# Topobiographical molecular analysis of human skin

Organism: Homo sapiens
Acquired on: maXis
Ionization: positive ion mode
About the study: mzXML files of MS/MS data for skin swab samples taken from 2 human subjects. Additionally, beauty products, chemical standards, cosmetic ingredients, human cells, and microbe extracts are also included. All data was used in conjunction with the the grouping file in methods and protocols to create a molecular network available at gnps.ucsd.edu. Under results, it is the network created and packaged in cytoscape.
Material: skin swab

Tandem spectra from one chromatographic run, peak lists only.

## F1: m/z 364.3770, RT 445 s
>70%: 347.3148 151.0960 | 10-30%: 348.3155 133.0856 | <10%: 349.3252 344.7226 323.1857 320.6955 285.2794 251.0794 243.0972 197.2282 164.0683 163.0740 155.1714 153.1003 152.0974 147.1176 141.1691 134.0869 133.1410 128.1527 127.1500 117.0916 112.0859 107.0725 97.1007 80.0025

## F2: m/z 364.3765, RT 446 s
>70%: 151.0955 | 30-70%: 349.3181 347.3156 243.0911 232.0731 | 10-30%: 347.2814 346.3119 343.2291 341.1841 329.3094 328.2959 325.2838 323.7007 319.2835 295.1054 293.1013 269.2252 250.0815 179.0952 169.0748 164.0829 133.0974 121.1037 117.0013 105.0348 100.0758 98.9729 91.1124

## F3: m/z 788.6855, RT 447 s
>70%: 173.1550 | 30-70%: 786.4845 771.5772 436.3076 425.3210 347.2766 337.1086 289.2364 267.0892 215.1638 189.1424 116.1126 115.1095 | 10-30%: 532.2784 496.2524 490.9999 477.3067 407.2779 384.2512 281.1548 265.1657 264.0984 233.0838 231.1922 174.1578 147.0743 117.0852 117.0680

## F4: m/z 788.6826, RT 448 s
>70%: 231.1901 173.1547 | 30-70%: 785.4696 771.5752 701.3456 662.4705 606.8822 471.3047 461.2752 441.2932 440.2162 392.3537 367.1522 365.1624 337.1020 334.1689 331.2096 290.2387 289.2318 233.1659 232.1982 208.1330 185.0106 175.1268 159.1597 115.1116 | 10-30%: 204.7847 177.1078

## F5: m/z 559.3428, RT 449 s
>70%: 309.2780 | 30-70%: 557.3747 481.4571 479.3961 457.1466 455.3370 413.9623 399.2406 367.3162 347.2548 337.0978 310.2795 303.2224 224.0333 221.1410 217.2054 199.1083 196.0675 185.1703 179.1405 142.9382 138.1241 133.0884 107.9670 | 10-30%: 267.1478 265.0881 221.8868 195.0609

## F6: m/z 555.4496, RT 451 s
>70%: 309.2770 | 30-70%: 549.3659 546.8834 | 10-30%: 553.3762 553.2975 547.3864 528.9901 479.3929 461.2156 347.2618 311.2787 310.2834 265.1400 133.0860 | <10%: 549.9464 548.3817 541.3752 537.4395 461.3309 398.1806 317.7046 293.2103 193.1164 134.0880 129.0592 121.1081 113.0627 102.0681

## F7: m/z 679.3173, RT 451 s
>70%: 365.1357 | 30-70%: 366.1387 337.1045 | 10-30%: 338.1052 | <10%: 677.4526 677.4095 637.5261 554.8017 549.8298 481.0978 414.2658 393.0789 384.2358 367.1433 339.1123 337.0175 325.2337 307.2121 255.0872 215.1328 177.9132 169.0956 163.1292 155.1270 141.1078 121.0971 117.0896 100.9270

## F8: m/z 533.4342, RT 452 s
>70%: 309.2783 | 30-70%: 524.8716 | 10-30%: 531.3611 527.3485 525.8748 525.3702 311.2852 310.2840 133.0837 101.0608 | <10%: 530.3611 528.3444 457.3422 445.2368 367.2743 366.7258 353.2173 349.1893 333.2320 309.2104 259.0850 237.2183 236.1416 223.1236 211.1357 209.1412 102.0657 89.0630

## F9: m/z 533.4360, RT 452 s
>70%: 309.2787 | 30-70%: 527.3472 524.8683 | 10-30%: 531.3624 531.3211 525.8806 525.3707 311.2863 310.2798 275.1477 269.2438 155.0997 133.0837 126.1015 | <10%: 526.3832 495.3848 401.2654 342.2464 335.2385 296.1798 285.0591 276.1497 265.1399 247.2505 227.1661 149.1342 121.1001 101.0599

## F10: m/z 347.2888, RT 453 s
>70%: 293.2069 | 30-70%: 345.2496 345.2079 343.2021 338.2596 308.1921 307.1964 291.2185 273.2661 247.0473 185.1621 142.9822 125.1010 119.0860

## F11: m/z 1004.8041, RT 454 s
>70%: 309.2795 | 10-30%: 987.6567 967.6389 746.5956 611.6234 471.2316 310.2811 309.1649 255.1094 249.1394 213.1630 147.1274 91.0536 | <10%: 686.4816 638.4200 563.3818 405.2462 351.1986 338.1976 313.2056 309.3398 266.2516 250.1635 243.2524 221.1381 209.1210 163.1046 121.0993

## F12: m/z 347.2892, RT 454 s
>70%: 345.2340 | 30-70%: 318.2400 311.2216 310.3092 307.2137 251.1552 246.0826 209.0923 191.1018 165.0811 163.0792 142.0281 121.1059 119.0860 106.0378

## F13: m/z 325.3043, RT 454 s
>70%: 279.2318 141.1278 | 30-70%: 251.2375 183.1379 | 10-30%: 285.2751 280.2377 263.2354 261.2194 252.2438 233.2262 153.1281 139.1115 135.1167 123.1174 121.1013 109.1030 | <10%: 307.2870 289.2169 244.1309 207.2220 169.1557 151.1558 145.1026 142.1359 139.0722 123.0811 120.0907 107.0815

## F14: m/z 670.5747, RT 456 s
>70%: 589.4313 283.2622 | 10-30%: 654.4838 653.4812 648.0417 591.4278 590.4319 589.2418 347.2561 284.2624 142.1181 | <10%: 657.5771 533.3114 420.3340 377.2446 348.2556 339.2954 293.1321 284.3144 251.0386 245.1384 215.1795 211.1290 197.8143 187.1262 169.0982 143.1059 134.0857

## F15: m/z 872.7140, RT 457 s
>70%: 309.2799 | 10-30%: 855.6080 310.2825 | <10%: 869.6346 869.5469 869.5012 857.6187 856.6089 595.3341 531.3163 486.2974 445.2270 409.2629 397.2428 354.3094 353.3065 311.2822 297.0155 281.2183 272.1466 220.8780 195.1388 183.1466 177.1125 151.0751 149.1287 128.1123 100.0779

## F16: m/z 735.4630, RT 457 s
>70%: 615.4470 | 30-70%: 634.4563 616.4484 | 10-30%: 733.4853 656.4975 656.4459 636.4587 635.4615 617.4582 567.3765 425.2483 421.3294 421.1784 393.2682 391.2851 390.2379 354.2570 353.8829 337.1138 321.2442 309.1393 289.2202 272.1564 251.2277 168.1094 141.1125 137.1072 116.0720

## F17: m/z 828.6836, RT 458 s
>70%: 309.2776 | 10-30%: 811.5806 310.2834 | <10%: 826.5634 825.9502 825.4507 812.5742 627.4850 487.3019 485.3900 379.3199 335.3028 312.2854 310.3267 298.7407 250.1887 217.1967 208.0987 201.0969 175.1394 173.1518 133.1090 133.0836 125.0899 111.1176 108.9838 105.0711 99.0442

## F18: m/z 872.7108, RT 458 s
>70%: 309.2773 | 30-70%: 310.2785 | 10-30%: 870.6327 856.5967 561.3213 442.3550 441.2057 401.2987 397.3241 379.2709 318.1230 316.9148 309.2244 276.1597 270.9081 238.1594 234.1567 221.1292 211.1473 186.1456 185.1297 183.0982 182.9986 163.0716 140.1128 135.1145 133.0847 111.0715

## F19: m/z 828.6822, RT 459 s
>70%: 309.2791 173.1534 | 30-70%: 231.1943 | 10-30%: 826.5414 825.9557 812.5815 811.5721 759.5157 646.5187 521.3985 484.3522 405.3237 397.1773 321.9323 310.2801 289.2371 283.1487 263.9013 232.2032 229.1331 177.1131 174.1520 161.0541 151.1116 117.0960 115.1125 | <10%: 135.1191 133.0893

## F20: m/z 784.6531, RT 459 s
>70%: 309.2783 | 10-30%: 767.5452 310.2816 | <10%: 781.5663 780.5646 768.5534 546.3198 525.3128 498.3231 457.3803 413.3111 355.2604 313.2195 311.2884 310.1830 309.6824 303.0492 287.1778 274.2596 265.0945 253.1726 163.1476 133.0893 126.0903 121.1005 121.0687 109.0616 107.0861

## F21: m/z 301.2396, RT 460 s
>70%: 258.2509 | 10-30%: 276.2591 259.2559 257.2463 240.2378 | <10%: 294.2291 275.2597 267.2030 257.3021 245.1881 241.2455 239.2339 222.2215 188.1802 182.1576 178.1678 156.1861 145.0869 137.1304 133.0848 126.1372 125.0975 124.1199 123.1185 113.0944 111.1139 109.1028 97.0667

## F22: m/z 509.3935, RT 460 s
>70%: 257.2482 | 30-70%: 507.3514 239.2362 | 10-30%: 494.4294 489.3713 485.8131 455.3543 428.3577 371.2569 356.2431 347.2265 326.1846 315.2815 310.1376 275.2583 245.1415 209.1626 197.0756 195.1220 183.2112 178.1068 176.1407 159.1121 149.0558 141.1621 135.1191 133.1026 125.1343

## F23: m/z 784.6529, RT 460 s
>70%: 309.2780 | 10-30%: 781.5343 768.5632 767.5511 485.3067 393.2207 381.2839 311.2849 310.2807 125.0943 | <10%: 645.7355 483.2808 472.3285 461.4034 459.3285 311.1504 309.2083 302.2122 277.2014 273.1938 273.1544 220.1781 203.1094 199.0999 177.1119 133.0860 111.0778 109.1001

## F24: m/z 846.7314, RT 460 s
>70%: 173.1539 | 30-70%: 830.6192 569.4408 552.4391 551.4397 331.2191 295.1960 | 10-30%: 829.6329 792.5596 626.6733 533.3859 479.3026 475.3018 399.1929 334.2563 313.2082 307.2520 301.2094 289.2326 271.2910 269.1893 257.1555 233.1780 232.2377 231.1947 175.1367 159.1346 94.0741

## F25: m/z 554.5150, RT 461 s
>70%: 537.4374 | 30-70%: 538.4357 327.1990 | 10-30%: 551.4206 539.4355 405.3623 371.0920 355.0777 343.3246 331.2113 328.2050 324.1910 309.1886 196.0925 177.1117 133.0836 133.0378 | <10%: 552.4255 493.4112 471.3740 299.2933 285.7342 270.2408 265.1621 239.2412 221.1391 127.1127 110.0659

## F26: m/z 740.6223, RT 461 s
>70%: 309.2785 | 10-30%: 724.5286 723.5250 365.1325 310.2809 | <10%: 685.4606 589.4202 441.3601 405.2927 348.2832 337.1170 337.0320 319.7634 311.2834 291.7956 291.2762 266.1625 265.1658 213.1106 203.1859 181.0831 177.1116 175.1682 143.0797 142.9394 133.0850 121.1029 111.1176

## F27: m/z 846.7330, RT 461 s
>70%: 231.1925 173.1543 | 30-70%: 842.5215 830.6339 552.4365 551.4449 443.2837 365.1314 295.1881 272.7010 233.1870 223.1680 174.1561 128.0627 91.0555 | 10-30%: 844.6047 824.8499 791.3005 679.4561 541.1735 531.3706 351.2730 337.0965 291.2203 290.2440 232.1997 115.1118 95.0505

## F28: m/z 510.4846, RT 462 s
>70%: 493.4097 | 10-30%: 494.4163 343.3239 299.2920 284.1793 283.1741 177.1126 133.0851 | <10%: 495.4051 456.3520 405.3517 390.3281 383.3299 354.2456 339.1049 338.7242 300.2923 246.9910 235.9613 235.1679 221.1355 201.1673 193.1211 157.1020 147.1201 142.1655 135.1168 117.0938

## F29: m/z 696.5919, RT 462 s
>70%: 309.2760 | 10-30%: 680.5023 679.4984 310.2813 | <10%: 694.4475 692.6844 679.4250 635.5294 562.2921 528.0575 441.3416 383.3134 346.2379 337.1048 299.2022 265.1561 264.1437 262.1858 241.1266 198.0912 193.0970 177.1131 151.1019 133.0888 117.0927 109.1031 107.0866 99.0461

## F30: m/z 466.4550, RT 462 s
>70%: 449.3823 | 10-30%: 451.3928 450.3857 240.1521 239.1484 177.1166 133.0858 | <10%: 463.1733 445.2745 441.2641 421.3458 405.3710 350.2750 343.3251 299.2946 289.1930 263.0268 241.1543 225.2223 223.1503 215.1240 214.1394 211.2464 177.0945 175.0972 155.1789 127.1464 97.1007
